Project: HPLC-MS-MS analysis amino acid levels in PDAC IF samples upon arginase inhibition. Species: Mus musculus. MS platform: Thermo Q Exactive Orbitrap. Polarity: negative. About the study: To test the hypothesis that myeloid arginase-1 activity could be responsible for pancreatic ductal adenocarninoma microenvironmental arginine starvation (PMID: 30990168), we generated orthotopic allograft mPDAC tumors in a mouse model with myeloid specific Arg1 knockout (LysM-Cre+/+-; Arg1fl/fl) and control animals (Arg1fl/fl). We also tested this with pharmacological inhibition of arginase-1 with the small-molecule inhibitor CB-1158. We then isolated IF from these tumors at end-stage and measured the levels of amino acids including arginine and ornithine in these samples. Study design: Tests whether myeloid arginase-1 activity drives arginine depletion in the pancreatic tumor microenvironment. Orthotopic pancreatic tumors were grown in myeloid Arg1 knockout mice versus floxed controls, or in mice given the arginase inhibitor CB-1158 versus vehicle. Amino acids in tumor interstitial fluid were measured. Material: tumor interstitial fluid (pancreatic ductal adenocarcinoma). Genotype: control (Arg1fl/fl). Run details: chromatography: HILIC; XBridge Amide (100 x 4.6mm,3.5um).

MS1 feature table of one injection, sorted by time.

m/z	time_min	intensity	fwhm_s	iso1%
299.2017	3.77	3.2e5	10	-
275.2014	3.77	2.8e5	11	-
126.9051	3.77	2.2e5	228	-
255.1269	3.77	2.1e5	10	-
291.2093	3.77	1.8e5	11	-
385.0460	3.77	1.6e5	13	-
335.2208	3.77	1.5e5	13	-
248.9737	3.77	1.5e5	23	-
149.0608	3.77	1.3e5	17	-
285.1712	3.77	8.8e4	10	-
304.2128	3.77	8.6e4	12	-
136.8917	3.79	6.5e5	10	-
347.2593	3.79	6.4e5	11	29
345.2436	3.79	5.0e5	10	19
149.9946	3.79	4.2e5	234	-
171.1028	3.79	3.7e5	23	-
307.2047	3.79	3.3e5	5	-
269.0455	3.79	3.1e5	7	-
138.0197	3.79	3.0e5	10	-
239.2014	3.79	2.9e5	11	-
135.8948	3.79	2.6e5	8	-
379.2059	3.79	2.5e5	7	-
173.0040	3.79	2.2e5	11	-
120.0384	3.79	2.1e5	420	-
230.9653	3.79	2.1e5	5	-
383.2369	3.79	2.1e5	11	-
255.2797	3.79	1.9e5	13	-
459.1660	3.79	1.7e5	7	-
286.2021	3.79	1.7e5	13	-
301.2387	3.79	1.6e5	10	-
309.2030	3.79	1.5e5	6	-
247.0287	3.79	1.5e5	5	-
333.2206	3.79	1.4e5	7	-
255.0096	3.79	1.1e5	7	-
403.2374	3.79	1.0e5	6	-
347.2084	3.79	1.0e5	10	-
192.0667	3.79	1.0e5	14	-
280.1688	3.79	9.9e4	7	-
162.0561	3.79	9.2e4	13	-
323.2590	3.81	3.6e5	9	-
290.1971	3.81	3.3e5	8	-
407.0073	3.81	2.7e5	7	-
299.0260	3.81	2.4e5	8	-
357.2016	3.81	2.4e5	7	-
325.2746	3.81	2.1e5	10	-
241.0390	3.81	1.9e5	10	-
132.9002	3.81	1.9e5	6	-
253.3460	3.81	1.5e5	6	-
333.1925	3.81	1.5e5	10	-
461.1812	3.81	1.4e5	7	-
279.1089	3.81	1.2e5	7	-
155.0715	3.81	1.1e5	25	-
287.2234	3.81	1.1e5	7	-
237.1858	3.81	1.1e5	12	-
136.0405	3.81	1.1e5	17	-
167.0380	3.81	7.1e4	9	-
321.2438	3.84	6.9e5	16	20
247.1702	3.84	4.6e5	9	-
213.1861	3.84	2.5e5	10	-
444.1625	3.84	2.1e5	6	-
164.0719	3.84	8.7e4	12	-
133.0063	3.84	7.3e4	10	-
430.0138	3.86	4.7e5	6	-
317.2129	3.86	3.4e5	10	-
431.0516	3.86	2.6e5	10	-
213.9640	3.86	2.1e5	15	-
344.1541	3.86	1.3e5	9	-
165.9792	3.86	9.7e4	12	-
329.1889	3.86	3.9e4	14	-
167.8777	3.89	9.9e4	12	-
307.2278	3.89	7.9e4	9	-
211.0974	3.89	2.7e4	15	-
151.0401	3.91	3.3e5	18	-
405.2287	3.91	2.4e5	12	26
211.1703	3.91	1.3e5	12	-
219.1060	3.91	9.5e4	9	-
128.0530	3.91	9.1e4	20	-
150.0020	3.91	7.2e4	10	-
311.1507	3.91	6.8e4	9	-
253.1809	3.91	6.2e4	12	-
447.3485	3.91	5.7e4	18	-
188.0024	3.94	5.5e5	12	6
221.1548	3.94	5.0e5	12	17
339.1452	3.94	5.0e5	15	17
177.1650	3.94	1.4e5	11	-
249.1494	3.94	9.9e4	11	-
449.3643	3.94	6.3e4	18	-
445.3325	3.94	5.6e4	17	-
274.2027	3.94	5.3e4	9	-
146.0249	3.94	3.6e4	32	-
136.0166	3.94	3.5e4	12	-
237.1497	3.96	3.0e5	12	17
249.0323	3.99	5.2e5	11	14
245.1395	3.99	2.1e5	15	-
265.1444	3.99	1.9e5	11	-
185.1548	3.99	1.7e5	14	-
209.1548	3.99	8.1e4	12	-
253.0507	3.99	6.8e4	18	-
473.3633	3.99	6.8e4	14	-
387.0254	3.99	3.4e4	9	-
